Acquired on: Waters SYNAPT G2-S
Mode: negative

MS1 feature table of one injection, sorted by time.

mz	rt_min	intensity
474.090	3.51	1.2e4
381.037	3.51	7.4e3
151.026	3.51	6.1e3
522.973	3.51	4.5e3
227.020	3.53	9.8e3
295.989	3.53	4.9e3
589.130	3.53	4.3e3
206.997	3.56	1.7e4
235.036	3.56	3.3e3
356.053	3.58	4.3e3
165.032	3.60	6.2e3
284.983	3.60	3.6e3
220.065	3.61	1.2e4
455.043	3.63	6.6e3
340.016	3.63	3.4e3
357.075	3.65	8.2e3
477.030	3.65	3.5e3
137.024	3.67	1.1e4
230.049	3.68	3.6e3
308.043	3.70	4.5e3
349.078	3.70	3.7e3
374.079	3.72	1.9e4
494.029	3.72	5.1e3
201.010	3.72	3.5e3
264.001	3.72	3.2e3
353.995	3.75	3.3e3
298.985	3.76	7.2e3
156.066	3.76	6.5e3
370.055	3.76	5.1e3
293.055	3.76	3.5e3
760.164	3.78	2.2e4
782.146	3.78	5.3e3
197.808	3.78	3.4e3
181.051	3.80	5.0e3
229.018	3.81	5.0e3
249.008	3.81	4.0e3
400.963	3.83	2.5e4
308.936	3.83	5.9e3
416.937	3.83	4.1e3
663.132	3.83	3.7e3
